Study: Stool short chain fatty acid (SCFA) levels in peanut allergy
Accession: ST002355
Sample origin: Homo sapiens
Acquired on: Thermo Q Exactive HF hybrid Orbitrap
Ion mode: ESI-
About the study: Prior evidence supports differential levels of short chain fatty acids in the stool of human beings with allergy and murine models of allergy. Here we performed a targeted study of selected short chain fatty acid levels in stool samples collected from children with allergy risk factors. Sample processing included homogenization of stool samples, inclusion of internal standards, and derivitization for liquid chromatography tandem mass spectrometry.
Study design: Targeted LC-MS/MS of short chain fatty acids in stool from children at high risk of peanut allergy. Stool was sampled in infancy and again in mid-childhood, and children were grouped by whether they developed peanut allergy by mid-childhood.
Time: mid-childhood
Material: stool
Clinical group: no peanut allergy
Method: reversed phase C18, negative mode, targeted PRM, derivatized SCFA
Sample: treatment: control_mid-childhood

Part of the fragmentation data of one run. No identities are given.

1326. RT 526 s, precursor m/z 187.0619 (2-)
160.050; 100 | 187.061; 65 | 133.040; 47 | 121.050; 41 | 65.013; 29 | 119.024; 19 | 145.051; 19 | 146.034; 18 | 106.040; 17 | 65.997; 16 | 118.040; 15 | 91.029; 15 | 130.040; 13 | 144.056; 12 | 132.056; 12 | 146.071; 12 | 157.050; 11 | 147.042; 10 | 133.050; 10 | 145.039; 10 | 117.045; 9 | 142.040; 9

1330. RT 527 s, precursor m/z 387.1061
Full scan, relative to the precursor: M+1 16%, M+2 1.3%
234.052; 100 | 387.106; 65 | 98.024; 21 | 137.035; 10 | 191.046; 9 | 152.045; 6 | 96.008; 4 | 97.015; 3

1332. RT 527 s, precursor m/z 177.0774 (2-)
150.066; 100 | 177.078; 75 | 82.040; 46 | 135.055; 43 | 106.040; 41 | 65.013; 37 | 108.056; 35 | 109.040; 31 | 81.045; 28 | 136.050; 28 | 150.029; 26 | 134.035; 25 | 91.029; 24 | 118.040; 20 | 68.013; 20 | 134.071; 19 | 147.066; 17 | 135.066; 16 | 67.029; 15 | 124.051; 14 | 120.056; 14 | 65.997; 14

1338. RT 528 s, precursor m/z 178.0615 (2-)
82.040; 100 | 151.050; 93 | 136.050; 77 | 178.061; 76 | 109.040; 75 | 151.062; 64 | 81.045; 53 | 65.997; 50 | 68.013; 44 | 110.034; 43 | 121.040; 42 | 137.035; 42 | 135.056; 39 | 160.050; 36 | 108.055; 34 | 66.009; 34 | 106.040; 34 | 124.050; 34 | 119.024; 33 | 135.066; 32 | 148.050; 32 | 82.029; 32

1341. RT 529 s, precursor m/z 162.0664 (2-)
162.066; 100 | 135.055; 93 | 120.056; 74 | 121.039; 59 | 121.051; 45 | 65.013; 38 | 91.029; 35 | 65.997; 32 | 67.029; 29 | 132.055; 29 | 82.040; 27 | 109.039; 21 | 81.045; 20 | 105.045; 17 | 134.035; 16 | 94.028; 16 | 135.019; 15 | 93.044; 14 | 136.050; 14 | 120.064; 13 | 135.066; 13 | 92.024; 13

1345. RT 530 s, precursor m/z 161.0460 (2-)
134.035; 100 | 161.046; 38 | 65.013; 29 | 91.029; 25 | 132.980; 23 | 120.019; 22 | 119.060; 22 | 65.997; 18 | 121.027; 18 | 106.040; 17 | 96.056; 17 | 107.024; 17 | 120.056; 15 | 119.024; 15 | 134.054; 14 | 118.040; 11 | 133.051; 11 | 92.024; 11 | 134.071; 11 | 66.008; 11 | 133.040; 9 | 77.013; 8

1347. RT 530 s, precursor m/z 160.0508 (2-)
133.051; 100 | 133.039; 58 | 160.050; 37 | 91.029; 27 | 106.040; 19 | 65.013; 17 | 119.024; 17 | 118.040; 13 | 132.056; 11 | 120.033; 10 | 120.041; 10 | 65.997; 10 | 131.983; 10 | 92.024; 8 | 66.008; 8 | 130.040; 8 | 118.028; 7 | 107.024; 6 | 142.040; 6 | 81.045; 6 | 105.045; 5 | 67.029; 5

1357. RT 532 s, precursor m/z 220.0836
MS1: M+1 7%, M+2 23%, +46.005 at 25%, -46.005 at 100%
82.040; 100 | 83.024; 57 | 106.039; 49 | 65.997; 30 | 177.077; 30 | 193.052; 25 | 65.013; 23 | 110.034; 22 | 150.065; 22 | 220.085; 22 | 193.071; 22 | 200.075; 20 | 152.045; 20 | 124.050; 19 | 73.057; 19 | 50.060; 19 | 68.013; 17

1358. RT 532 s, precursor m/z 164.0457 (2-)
137.035; 100 | 82.040; 93 | 91.029; 88 | 164.045; 88 | 122.035; 87 | 65.997; 58 | 83.024; 52 | 121.051; 48 | 65.013; 45 | 121.040; 44 | 95.024; 40 | 81.045; 39 | 122.055; 34 | 67.029; 31 | 106.040; 30 | 136.051; 30 | 109.040; 30 | 120.056; 29 | 68.013; 29 | 94.029; 29 | 137.054; 28 | 134.035; 27

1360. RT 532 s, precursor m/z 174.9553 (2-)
146.960; 100 | 118.965; 25 | 148.050; 23 | 134.035; 16 | 133.040; 10 | 65.013; 10 | 174.955; 9 | 106.040; 8 | 121.040; 7 | 132.056; 7 | 107.024; 6 | 105.045; 6 | 91.029; 6 | 133.051; 5 | 157.051; 4 | 118.040; 4 | 65.997; 4 | 82.040; 4 | 147.067; 3

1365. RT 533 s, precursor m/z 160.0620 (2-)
133.051; 100 | 133.040; 56 | 91.029; 23 | 106.040; 19 | 65.013; 13 | 119.024; 13 | 65.997; 10 | 118.040; 10 | 120.032; 9 | 120.043; 8 | 132.056; 8 | 130.040; 7 | 105.045; 7 | 160.063; 6 | 66.009; 6 | 131.984; 6 | 92.024; 6 | 118.029; 5 | 142.040; 5 | 89.013; 5 | 117.045; 4 | 119.033; 4

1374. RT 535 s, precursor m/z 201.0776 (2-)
174.064; 100 | 201.076; 87 | 132.055; 55 | 160.051; 48 | 65.013; 45 | 159.067; 44 | 147.055; 40 | 82.040; 39 | 133.040; 39 | 91.029; 38 | 106.040; 36 | 174.080; 32 | 156.056; 28 | 105.045; 27 | 66.009; 23 | 121.040; 21 | 120.055; 20 | 119.024; 19 | 147.067; 19 | 92.024; 19 | 118.040; 19 | 174.029; 18

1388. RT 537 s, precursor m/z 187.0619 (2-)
160.050; 100 | 187.061; 50 | 133.039; 46 | 121.050; 31 | 65.013; 28 | 145.050; 23 | 106.040; 18 | 146.034; 17 | 91.029; 16 | 118.040; 16 | 119.024; 14 | 66.008; 14 | 133.051; 13 | 142.040; 13 | 65.997; 13 | 130.040; 13 | 117.045; 12 | 147.042; 12 | 144.055; 10 | 157.051; 10 | 132.056; 9 | 125.096; 9

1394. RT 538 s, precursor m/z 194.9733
106.040; 100 | 194.973; 38 | 168.055; 6 | 82.040; 5 | 92.928; 3

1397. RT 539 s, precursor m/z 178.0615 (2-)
82.040; 100 | 136.050; 67 | 178.060; 66 | 151.050; 61 | 109.040; 61 | 151.062; 50 | 121.039; 43 | 119.024; 39 | 110.034; 34 | 65.013; 34 | 83.024; 31 | 135.055; 31 | 108.055; 31 | 160.051; 30 | 81.044; 30 | 133.040; 30 | 68.013; 29 | 67.029; 28 | 65.997; 28 | 106.040; 28 | 137.035; 27 | 123.055; 26

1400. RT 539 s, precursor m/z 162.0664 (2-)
162.065; 100 | 135.056; 88 | 120.055; 61 | 65.013; 57 | 121.040; 57 | 121.051; 53 | 91.029; 39 | 132.056; 37 | 109.040; 25 | 67.029; 24 | 68.013; 22 | 65.997; 22 | 136.050; 21 | 135.067; 21 | 81.045; 21 | 82.040; 18 | 135.019; 17 | 94.029; 17 | 94.040; 16 | 105.045; 14 | 93.008; 14 | 93.045; 14

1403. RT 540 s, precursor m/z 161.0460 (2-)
134.035; 100 | 161.045; 36 | 65.013; 33 | 91.029; 31 | 120.019; 21 | 119.060; 20 | 106.040; 19 | 121.027; 19 | 65.997; 15 | 119.024; 14 | 132.980; 14 | 120.055; 14 | 107.024; 12 | 96.055; 12 | 98.023; 11 | 133.051; 10 | 104.024; 9 | 118.039; 9 | 92.024; 8 | 92.013; 8 | 66.008; 7 | 81.044; 6

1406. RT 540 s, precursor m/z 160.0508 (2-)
133.051; 100 | 133.039; 57 | 160.050; 39 | 91.029; 24 | 119.024; 17 | 65.013; 16 | 106.040; 14 | 65.997; 13 | 120.043; 10 | 118.040; 10 | 131.983; 10 | 132.056; 8 | 120.032; 8 | 105.045; 6 | 92.024; 6 | 130.040; 6 | 66.009; 6 | 82.040; 5 | 142.040; 5 | 81.045; 5 | 92.013; 4 | 103.989; 4

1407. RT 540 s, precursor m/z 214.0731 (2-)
187.062; 100 | 160.050; 51 | 214.074; 47 | 106.040; 40 | 65.013; 30 | 130.040; 25 | 144.055; 23 | 173.046; 23 | 146.035; 22 | 157.051; 20 | 119.024; 19 | 145.051; 19 | 82.040; 18 | 172.063; 17 | 171.067; 16 | 91.029; 16 | 159.067; 15 | 133.040; 14 | 172.049; 14 | 132.055; 14 | 134.035; 13 | 105.045; 13

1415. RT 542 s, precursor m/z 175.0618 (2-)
148.051; 100 | 175.062; 60 | 134.035; 59 | 133.039; 36 | 106.040; 31 | 65.013; 29 | 132.056; 25 | 121.040; 24 | 105.044; 20 | 133.051; 20 | 91.029; 19 | 118.040; 17 | 107.024; 16 | 157.051; 15 | 82.040; 14 | 65.997; 14 | 92.024; 13 | 68.013; 13 | 145.051; 12 | 147.066; 11 | 122.035; 10 | 67.029; 10

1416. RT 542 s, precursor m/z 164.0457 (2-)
137.035; 100 | 82.040; 76 | 91.029; 71 | 164.045; 68 | 122.035; 60 | 121.051; 52 | 65.997; 44 | 83.024; 44 | 95.024; 43 | 65.013; 42 | 81.045; 35 | 121.039; 34 | 109.039; 32 | 122.054; 30 | 66.009; 27 | 120.055; 26 | 119.024; 23 | 107.024; 23 | 134.035; 22 | 94.040; 22 | 67.029; 21 | 68.013; 20

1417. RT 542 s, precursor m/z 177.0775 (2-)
150.066; 100 | 177.078; 72 | 82.040; 54 | 106.040; 47 | 65.013; 37 | 135.056; 37 | 108.056; 35 | 81.044; 33 | 136.050; 32 | 109.040; 28 | 65.997; 23 | 134.072; 22 | 83.024; 21 | 150.030; 21 | 68.013; 20 | 91.029; 15 | 118.040; 15 | 134.035; 14 | 124.050; 14 | 108.019; 13 | 107.024; 13 | 120.056; 13

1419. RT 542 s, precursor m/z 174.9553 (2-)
146.960; 100 | 148.051; 22 | 118.965; 22 | 134.035; 14 | 133.040; 9 | 174.956; 9 | 65.013; 9 | 106.040; 8 | 132.055; 7 | 121.039; 6 | 133.051; 6 | 91.029; 5 | 105.044; 5 | 118.040; 5 | 65.997; 4 | 107.024; 4 | 157.051; 4 | 82.040; 3 | 145.051; 3 | 92.024; 3 | 93.008; 3 | 81.045; 3

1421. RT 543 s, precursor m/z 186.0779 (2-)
121.051; 100 | 159.067; 74 | 144.055; 46 | 186.080; 43 | 132.056; 35 | 65.013; 33 | 120.055; 24 | 106.040; 23 | 145.050; 20 | 117.045; 16 | 66.008; 12 | 118.040; 11 | 91.029; 11 | 159.030; 11 | 144.043; 9 | 81.044; 7 | 77.013; 6 | 116.024; 6 | 146.059; 6 | 92.023; 5 | 160.050; 5 | 77.135; 4

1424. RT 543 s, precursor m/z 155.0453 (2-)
128.024; 100 | 101.013; 64 | 89.013; 44 | 112.050; 36 | 113.034; 34 | 83.024; 33 | 58.029; 31 | 98.023; 29 | 52.150; 24 | 83.435; 22 | 102.687; 22 | 98.035; 22 | 76.916; 21 | 54.484; 21 | 67.301; 18

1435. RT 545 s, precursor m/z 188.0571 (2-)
161.045; 100 | 134.034; 60 | 65.013; 49 | 82.040; 47 | 188.059; 47 | 146.071; 42 | 145.051; 40 | 118.040; 38 | 106.040; 38 | 161.082; 36 | 122.035; 35 | 65.997; 27 | 91.029; 27 | 133.050; 25 | 147.067; 25 | 120.056; 21 | 146.035; 20 | 148.038; 20 | 92.024; 18 | 105.044; 16 | 119.060; 16 | 121.051; 16

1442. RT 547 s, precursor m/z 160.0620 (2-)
133.051; 100 | 133.040; 53 | 91.029; 24 | 106.040; 18 | 119.024; 16 | 65.013; 13 | 65.997; 10 | 118.040; 9 | 131.984; 9 | 66.009; 8 | 120.043; 8 | 132.056; 8 | 120.032; 8 | 105.045; 6 | 92.024; 5 | 130.040; 5 | 118.029; 5 | 142.040; 5 | 89.013; 4 | 81.045; 4 | 82.040; 4 | 67.029; 4

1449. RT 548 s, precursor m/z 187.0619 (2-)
160.050; 100 | 187.061; 59 | 133.040; 51 | 121.051; 40 | 65.013; 29 | 145.051; 21 | 65.997; 20 | 147.043; 18 | 91.029; 16 | 146.035; 15 | 132.056; 15 | 119.024; 15 | 118.040; 14 | 66.009; 14 | 106.040; 13 | 105.045; 12 | 120.055; 12 | 107.024; 11 | 130.040; 10 | 144.056; 10 | 142.040; 10 | 107.049; 10

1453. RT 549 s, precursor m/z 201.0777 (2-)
174.065; 100 | 201.076; 69 | 65.013; 43 | 160.050; 36 | 132.055; 35 | 147.055; 30 | 159.067; 26 | 106.040; 24 | 105.045; 23 | 91.029; 22 | 174.079; 22 | 82.040; 22 | 133.040; 22 | 121.040; 17 | 121.050; 16 | 156.056; 15 | 65.997; 15 | 147.067; 15 | 130.040; 15 | 66.009; 15 | 131.060; 14 | 161.058; 14

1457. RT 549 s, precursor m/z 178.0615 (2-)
82.040; 100 | 151.050; 92 | 109.039; 79 | 178.060; 62 | 136.050; 62 | 151.062; 59 | 119.024; 50 | 137.034; 45 | 107.024; 43 | 121.039; 43 | 68.013; 41 | 110.035; 40 | 133.039; 38 | 65.997; 37 | 105.044; 36 | 65.013; 35 | 106.040; 35 | 81.044; 35 | 160.051; 32 | 67.029; 28 | 95.024; 27 | 82.029; 25
